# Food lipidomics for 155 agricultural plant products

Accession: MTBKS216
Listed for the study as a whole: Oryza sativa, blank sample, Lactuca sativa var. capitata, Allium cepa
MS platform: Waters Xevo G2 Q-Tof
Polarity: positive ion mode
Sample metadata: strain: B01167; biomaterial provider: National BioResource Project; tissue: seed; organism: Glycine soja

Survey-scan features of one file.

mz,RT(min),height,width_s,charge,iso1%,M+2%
195.123,10.88,6.8e2,17,-,-,-
115.074,10.88,6.8e2,5,-,-,-
193.142,10.89,1.4e3,13,-,-,-
103.112,10.89,1.2e3,13,-,-,-
129.095,10.89,1.1e3,4,-,-,-
714.515,10.89,8.4e2,6,1,45,-
444.394,10.90,1.1e3,3,-,-,-
1024.930,10.90,6.8e2,5,-,-,-
449.339,10.91,8.2e2,14,-,-,-
211.132,10.91,7.8e2,11,-,-,-
223.132,10.92,8.0e2,3,-,-,-
894.724,10.92,7.9e2,5,-,-,-
228.197,10.93,1.8e3,10,-,-,-
989.903,10.94,1.3e3,4,-,-,-
712.479,10.94,9.6e2,2,-,-,-
309.222,10.94,5.7e2,3,-,-,-
898.768,10.95,2.2e3,4,-,-,-
900.791,10.95,1.1e3,3,-,-,-
193.145,10.95,1.1e3,3,-,-,-
255.158,10.95,5.9e2,9,-,-,-
428.376,10.95,5.6e2,4,-,-,-
714.503,10.95,1.4e3,20,-,-,-
227.124,10.96,9.2e2,2,-,-,-
416.367,10.96,7.2e2,3,-,-,-
279.158,10.97,2.0e3,56,-,-,-
898.796,10.97,1.2e3,12,-,-,-
899.776,10.97,1.1e3,5,-,-,-
895.753,10.97,7.5e2,7,-,-,-
870.752,10.97,6.1e2,9,-,-,-
1007.843,10.97,5.9e2,3,-,-,-
251.185,10.97,1.8e3,40,-,-,-
116.104,10.97,1.1e3,1,-,-,-
1016.920,10.97,9.6e2,2,1,60,-
393.282,10.97,6.8e2,2,-,-,-
228.195,10.98,2.0e3,4,-,-,-
183.101,10.98,7.4e2,10,-,-,-
171.101,10.98,5.8e2,7,-,-,-
129.102,10.98,1.5e3,11,-,-,-
894.744,10.98,1.3e3,4,-,-,-
188.957,10.98,1.3e3,21,-,-,-
169.087,10.98,1.1e3,16,-,-,-
123.079,10.98,8.9e2,2,-,-,-
147.927,10.98,8.1e2,4,-,-,-
1053.952,10.98,7.0e2,6,1,96,-
193.141,10.99,9.3e2,1,-,-,-
444.409,10.99,9.1e2,6,-,-,-
1017.873,10.99,8.9e2,7,1,53,-
714.489,10.99,7.3e2,4,-,-,-
485.437,10.99,6.4e2,7,-,-,-
399.345,11.00,1.1e3,28,-,-,-
1053.916,11.00,1.0e3,2,-,-,-
897.778,11.00,8.0e2,8,-,-,-
255.153,11.00,6.0e2,3,-,-,-
977.925,11.01,9.8e2,8,-,-,-
103.109,11.02,1.4e3,4,-,-,-
166.961,11.02,6.0e2,4,-,-,-
155.104,11.02,7.2e2,4,-,-,-
995.838,11.03,1.4e3,3,1,42,-
237.174,11.03,5.7e2,3,-,-,-
895.765,11.03,5.7e2,6,-,-,-
1015.932,11.04,2.2e3,7,1,70,-
979.867,11.04,1.8e3,7,-,-,-
111.092,11.04,7.8e2,6,-,-,-
141.090,11.04,7.3e2,6,-,-,-
427.375,11.05,1.7e3,59,-,-,-
167.107,11.05,7.6e2,6,-,-,-
848.767,11.05,6.8e2,6,-,-,-
444.399,11.06,7.6e2,5,-,-,-
211.130,11.07,1.2e3,6,-,-,-
980.864,11.07,1.1e3,3,1,36,-
114.092,11.07,7.9e2,3,-,-,-
279.143,11.08,6.9e2,4,-,-,-
227.128,11.09,1.1e3,19,-,-,-
309.223,11.09,9.9e2,6,-,-,-
690.505,11.09,8.9e2,8,-,-,-
185.118,11.09,5.8e2,6,-,-,-
717.439,11.10,7.0e2,2,-,-,-
190.957,11.11,1.6e3,16,-,-,-
279.159,11.11,1.5e3,6,-,-,-
420.314,11.11,1.1e3,4,-,-,-
211.137,11.11,7.0e2,6,-,-,-
870.763,11.11,5.9e2,2,-,-,-
371.314,11.11,9.4e2,19,-,-,-
1005.883,11.11,9.0e2,2,1,39,-
979.883,11.11,7.6e2,5,-,-,-
977.909,11.11,6.8e2,2,-,-,-
215.125,11.11,6.4e2,3,-,-,-
183.102,11.12,1.2e3,6,-,-,-
1003.933,11.12,1.1e3,3,-,-,-
195.124,11.12,7.4e2,7,-,-,-
213.114,11.12,6.0e2,14,-,-,-
899.782,11.12,1.5e3,6,1,64,-
894.751,11.12,1.3e3,5,-,-,-
444.408,11.12,1.0e3,4,-,-,-
449.332,11.12,1.0e3,7,1,21,-
874.781,11.12,1.0e3,3,1,58,-
139.047,11.12,5.6e2,6,-,-,-
897.766,11.13,1.2e3,2,-,-,-
876.790,11.13,1.1e3,2,-,-,-
103.110,11.13,1.1e3,4,-,-,-
193.144,11.13,1.0e3,12,-,-,-
936.888,11.13,8.4e2,12,1,59,-
485.430,11.13,7.3e2,3,-,-,-
237.168,11.13,5.8e2,3,-,-,-
279.153,11.13,1.6e3,3,-,-,-
1041.961,11.13,5.8e2,8,-,-,-
715.509,11.13,5.7e2,4,1,60,-
228.196,11.13,1.9e3,9,-,-,-
399.344,11.13,1.4e3,18,-,-,-
979.853,11.13,1.1e3,5,-,-,-
936.899,11.13,1.1e3,4,-,-,-
267.155,11.13,6.9e2,4,-,-,-
293.197,11.13,5.8e2,2,-,-,-
1002.934,11.14,1.4e3,10,-,-,-
1128.069,11.14,8.1e2,4,-,-,-
901.810,11.14,7.7e2,4,-,-,-
185.116,11.15,8.3e2,3,-,-,-
977.933,11.15,5.6e2,4,-,-,-
967.862,11.16,1.6e3,6,1,52,-
1003.947,11.17,1.4e3,4,1,88,39
1127.050,11.17,9.9e2,5,-,-,-
714.512,11.17,9.1e2,13,-,-,-
255.155,11.17,6.5e2,5,-,-,-
901.791,11.17,5.8e2,5,-,-,-
155.108,11.17,5.8e2,19,-,-,-
227.123,11.18,1.3e3,4,-,-,-
427.365,11.18,8.0e2,3,-,-,-
449.344,11.18,7.6e2,4,-,-,-
896.764,11.20,1.8e3,45,-,-,-
227.131,11.20,9.1e2,5,-,-,-
151.098,11.21,1.1e3,7,-,-,-
937.898,11.21,1.1e3,4,-,-,-
428.381,11.21,9.0e2,3,-,-,-
872.760,11.22,1.0e3,4,-,-,-
1039.919,11.22,5.9e2,3,-,-,-
288.179,11.23,5.8e2,5,-,-,-
872.772,11.23,1.1e3,6,-,-,-
1038.957,11.23,6.0e2,5,-,-,-
251.184,11.24,2.0e3,15,-,-,-
427.379,11.24,1.8e3,5,-,-,-
899.777,11.24,8.5e2,4,1,90,-
237.166,11.24,6.3e2,12,-,-,-
964.914,11.24,2.1e3,2,-,-,-
1003.937,11.24,1.4e3,5,-,-,-
1000.940,11.24,1.0e3,3,-,-,-
255.165,11.24,7.3e2,2,-,-,-
139.043,11.24,6.1e2,5,-,-,-
129.101,11.25,1.2e3,5,-,-,-
873.769,11.26,7.5e2,7,-,-,-
897.777,11.27,1.5e3,4,-,-,-
895.761,11.27,9.5e2,2,-,-,-
227.126,11.27,8.7e2,7,-,-,-
1001.919,11.27,7.8e2,4,-,-,-
449.331,11.27,7.8e2,4,-,-,-
171.144,11.28,7.8e2,3,-,-,-
309.224,11.28,7.0e2,3,-,-,-
715.506,11.28,6.9e2,5,-,-,-
1026.934,11.28,5.6e2,3,-,-,-
190.953,11.29,9.0e2,5,-,-,-
1002.932,11.29,6.3e2,10,-,-,-
171.153,11.29,5.8e2,3,-,-,-
993.879,11.30,2.3e3,7,-,-,-
371.315,11.31,8.4e2,7,1,35,-
872.792,11.31,6.2e2,3,-,-,-
116.105,11.32,6.6e2,5,-,-,-
167.035,11.32,6.3e2,5,-,-,-
994.882,11.33,1.4e3,6,-,-,-
714.489,11.33,9.6e2,3,-,-,-
211.136,11.33,7.9e2,3,-,-,-
444.388,11.33,5.8e2,4,-,-,-
1009.846,11.34,1.3e3,6,-,-,-
193.142,11.34,9.0e2,5,-,-,-
1010.871,11.34,7.1e2,4,-,-,-
102.090,11.34,7.0e2,4,-,-,-
171.105,11.34,5.8e2,5,-,-,-
169.084,11.35,8.9e2,7,-,-,-
1017.953,11.35,5.6e2,8,-,-,-
991.935,11.36,1.6e3,11,-,-,-
695.464,11.36,6.3e2,6,-,-,-
691.519,11.36,5.6e2,6,-,-,-
1030.942,11.37,1.7e3,3,1,34,-
413.258,11.37,6.7e2,4,-,-,-
428.379,11.37,6.7e2,17,-,-,-
207.154,11.37,6.3e2,5,-,-,-
449.333,11.38,8.5e2,4,-,-,-
719.450,11.39,6.6e2,5,-,-,-
309.226,11.40,8.4e2,4,-,-,-
251.187,11.40,1.9e3,6,-,-,-
1016.924,11.40,8.3e2,2,-,-,-
485.421,11.41,6.6e2,1,-,-,-
195.143,11.41,6.2e2,2,-,-,-
205.090,11.42,1.2e3,2,-,-,-
897.776,11.42,1.1e3,4,-,-,-
371.313,11.42,9.9e2,3,-,-,-
898.790,11.42,1.4e3,2,-,-,-
227.128,11.42,1.2e3,3,-,-,-
993.861,11.42,5.8e2,3,-,-,-
399.348,11.43,1.6e3,3,-,-,-
899.782,11.43,6.8e2,7,1,90,-
400.345,11.43,6.6e2,1,-,-,-
117.093,11.43,6.3e2,2,-,-,-
223.133,11.43,5.6e2,3,-,-,-
449.338,11.43,9.2e2,3,-,-,-
139.046,11.43,6.7e2,3,-,-,-
478.352,11.44,7.3e2,3,-,-,-
450.344,11.44,6.3e2,2,-,-,-
903.787,11.44,6.1e2,2,-,-,-
1017.937,11.44,6.1e2,2,-,-,-
413.269,11.44,1.0e3,2,-,-,-
477.363,11.45,9.7e2,1,-,-,-
876.806,11.45,7.0e2,5,-,-,-
229.140,11.45,6.2e2,2,-,-,-
269.240,11.45,5.8e2,1,-,-,-
873.756,11.45,5.7e2,4,-,-,-
1016.955,11.46,1.2e3,1,-,-,-
444.403,11.46,1.1e3,4,-,-,-
902.808,11.46,7.4e2,3,1,31,-
870.739,11.46,6.9e2,3,-,-,-
195.123,11.46,1.3e3,2,-,-,-
227.129,11.47,9.4e2,7,-,-,-
114.091,11.47,7.9e2,2,-,-,-
416.376,11.47,7.1e2,1,-,-,-
228.195,11.47,2.2e3,9,-,-,-
977.931,11.47,2.0e3,6,1,24,-
900.797,11.47,8.4e2,2,1,78,-
115.078,11.47,6.2e2,2,-,-,-
901.794,11.47,6.7e2,6,-,-,-
309.223,11.47,6.1e2,2,-,-,-
185.120,11.47,5.7e2,7,-,-,-
251.185,11.48,1.9e3,6,-,-,-
188.957,11.48,1.5e3,11,-,-,-
690.502,11.48,1.0e3,7,-,-,-
399.348,11.48,9.8e2,2,-,-,-
822.749,11.48,5.8e2,2,-,-,-
111.092,11.48,9.1e2,3,-,-,-
714.496,11.48,7.3e2,2,-,-,-
876.786,11.48,6.5e2,2,-,-,-
1015.940,11.49,1.4e3,4,-,-,-
103.112,11.49,1.4e3,10,-,-,-
262.158,11.49,8.3e2,2,-,-,-
229.145,11.49,7.6e2,3,-,-,-
155.110,11.49,5.6e2,5,-,-,-
427.372,11.49,1.4e3,2,-,-,-
193.145,11.49,1.4e3,8,-,-,-
129.107,11.49,6.9e2,2,-,-,-
211.092,11.49,6.9e2,2,-,-,-
895.734,11.49,6.7e2,2,-,-,-
190.958,11.50,1.6e3,13,-,-,-
195.119,11.50,6.5e2,2,-,-,-
147.932,11.50,2.3e3,17,-,-,-
898.782,11.50,1.5e3,11,-,-,-
171.149,11.50,1.2e3,30,-,-,-
899.757,11.50,6.2e2,3,-,-,-
427.378,11.50,2.2e3,24,-,-,-
894.746,11.50,1.2e3,4,-,-,-
201.110,11.50,8.5e2,1,-,-,-
185.115,11.50,6.7e2,2,-,-,-
976.928,11.51,2.2e3,6,-,-,-
129.098,11.51,8.9e2,2,-,-,-
150.027,11.51,7.8e2,2,-,-,-
211.132,11.51,6.3e2,2,-,-,-
899.779,11.52,9.2e2,2,-,-,-
125.107,11.52,7.2e2,1,-,-,-
237.175,11.53,5.7e2,2,-,-,-
872.766,11.53,1.1e3,11,1,52,-
977.910,11.53,9.4e2,2,-,-,-
413.264,11.53,6.9e2,2,-,-,-
205.087,11.53,6.1e2,3,-,-,-
167.035,11.53,6.0e2,6,-,-,-
169.086,11.54,1.1e3,5,-,-,-
209.117,11.54,7.0e2,2,-,-,-
1014.910,11.54,6.4e2,3,-,-,-
338.344,11.54,5.9e2,1,-,-,-
251.185,11.54,1.9e3,9,-,-,-
279.162,11.54,1.8e3,3,-,-,-
712.491,11.54,7.3e2,2,-,-,-
119.087,11.54,6.8e2,3,-,-,-
269.130,11.54,6.7e2,2,-,-,-
690.513,11.54,6.4e2,2,-,-,-
897.790,11.54,6.3e2,3,-,-,-
167.107,11.54,6.1e2,2,-,-,-
399.345,11.55,1.2e3,4,-,-,-
183.103,11.55,9.4e2,9,-,-,-
897.765,11.56,1.0e3,8,-,-,-
900.780,11.56,8.8e2,5,-,-,-
309.226,11.56,8.4e2,2,-,-,-
129.102,11.56,1.4e3,36,-,-,-
690.500,11.56,6.4e2,1,-,-,-
371.315,11.57,1.4e3,4,-,-,-
896.775,11.57,1.3e3,4,-,-,-
420.310,11.57,1.2e3,2,-,-,-
714.500,11.57,1.0e3,4,-,-,-
227.126,11.57,8.3e2,3,-,-,-
413.271,11.57,7.0e2,5,-,-,-
171.099,11.57,6.2e2,3,-,-,-
130.163,11.57,5.9e2,1,-,-,-
444.401,11.58,9.9e2,4,-,-,-
171.103,11.58,6.0e2,4,-,-,-
898.812,11.58,6.0e2,2,-,-,-
123.081,11.58,5.9e2,5,-,-,-
420.323,11.59,1.3e3,3,-,-,-
117.090,11.59,1.1e3,1,-,-,-
185.119,11.59,7.6e2,3,-,-,-
114.093,11.59,7.3e2,2,-,-,-
895.750,11.59,5.6e2,5,-,-,-
715.502,11.59,5.7e2,2,-,-,-
420.315,11.60,1.5e3,3,-,-,-
690.510,11.60,8.2e2,5,-,-,-
1004.956,11.60,5.7e2,4,-,-,-
225.111,11.61,5.6e2,4,-,-,-
712.501,11.61,6.0e2,3,-,-,-
902.799,11.61,5.8e2,4,-,-,-
262.163,11.62,5.9e2,2,-,-,-
901.810,11.62,5.7e2,2,-,-,-
1003.945,11.62,1.6e3,8,1,46,-
237.168,11.63,6.6e2,3,-,-,-
193.146,11.63,9.6e2,3,-,-,-
338.334,11.63,7.9e2,4,-,-,-
279.158,11.64,2.1e3,36,-,-,-
900.803,11.64,9.9e2,5,-,-,-
1004.930,11.64,7.6e2,3,-,-,-
874.768,11.64,9.0e2,2,-,-,-
897.772,11.64,7.1e2,6,-,-,-
428.383,11.64,6.2e2,4,-,-,-
1040.972,11.65,8.0e2,2,-,-,-
288.180,11.65,6.0e2,1,-,-,-
894.755,11.65,1.1e3,7,-,-,-
899.774,11.65,7.1e2,3,-,-,-
690.499,11.65,1.2e3,3,-,-,-
872.770,11.66,1.5e3,3,1,33,-
117.092,11.66,8.3e2,4,-,-,-
195.126,11.66,6.7e2,2,-,-,-
207.158,11.66,5.8e2,3,-,-,-
227.128,11.66,1.0e3,11,1,22,-
193.149,11.66,8.5e2,1,-,-,-
211.132,11.66,8.4e2,4,-,-,-
464.366,11.67,6.2e2,2,-,-,-
901.822,11.67,5.7e2,2,-,-,-
898.777,11.67,1.4e3,7,-,-,-
444.403,11.67,7.1e2,3,1,23,-
195.129,11.67,6.4e2,2,-,-,-
1007.913,11.67,6.1e2,2,-,-,-
260.149,11.68,7.9e2,3,-,-,-
227.132,11.69,1.1e3,4,-,-,-
169.088,11.69,7.8e2,2,-,-,-
225.117,11.69,5.7e2,2,-,-,-
309.222,11.69,5.6e2,2,-,-,-
449.338,11.69,8.4e2,6,-,-,-
139.046,11.70,5.9e2,3,-,-,-
716.536,11.70,7.4e2,1,-,-,-
169.084,11.71,1.2e3,10,-,-,-
205.086,11.71,1.2e3,3,-,-,-
255.162,11.71,1.2e3,2,-,-,-
690.507,11.71,1.1e3,3,-,-,-
193.144,11.71,1.1e3,4,-,-,-
444.411,11.71,1.1e3,1,1,21,-
171.152,11.71,7.8e2,4,-,-,-
413.265,11.71,7.3e2,8,-,-,-
990.965,11.71,5.6e2,2,-,-,-
149.029,11.72,1.1e3,3,-,-,-
227.124,11.72,9.6e2,3,-,-,-
504.317,11.72,5.9e2,2,-,-,-
875.777,11.72,5.9e2,4,-,-,-
211.135,11.73,8.9e2,6,-,-,-
188.959,11.73,1.6e3,7,-,-,-
371.315,11.73,1.2e3,10,-,-,-
691.497,11.73,1.0e3,2,-,-,-
171.101,11.73,7.6e2,4,-,-,-
714.506,11.73,1.6e3,5,-,-,-
399.346,11.73,1.1e3,9,-,-,-
897.782,11.74,7.1e2,2,-,-,-
901.802,11.74,5.6e2,4,-,-,-
199.092,11.75,9.4e2,1,-,-,-
874.774,11.75,7.6e2,3,-,-,-
876.797,11.75,7.8e2,4,-,-,-
171.104,11.75,5.9e2,1,-,-,-
444.408,11.76,6.1e2,2,-,-,-
111.092,11.76,5.9e2,3,-,-,-
155.106,11.76,5.7e2,5,-,-,-
399.339,11.76,1.2e3,4,-,-,-
899.788,11.76,7.5e2,6,-,-,-
269.176,11.77,5.6e2,5,-,-,-
690.511,11.77,1.0e3,1,-,-,-
420.318,11.78,1.8e3,11,-,-,-
151.097,11.78,1.1e3,7,-,-,-
399.356,11.78,5.9e2,3,-,-,-
898.787,11.78,1.3e3,3,-,-,-
714.505,11.78,8.4e2,1,-,-,-
193.144,11.79,1.1e3,3,-,-,-
207.158,11.79,8.2e2,1,-,-,-
163.131,11.79,6.5e2,3,-,-,-
848.768,11.79,6.1e2,3,-,-,-
267.159,11.79,6.0e2,2,-,-,-
449.340,11.79,7.4e2,1,-,-,-
894.761,11.80,1.0e3,4,-,-,-
309.225,11.80,6.9e2,2,-,-,-
255.160,11.81,5.8e2,2,-,-,-
900.808,11.81,1.1e3,9,-,-,-
899.775,11.81,7.0e2,3,-,-,-
237.146,11.82,9.5e2,2,-,-,-
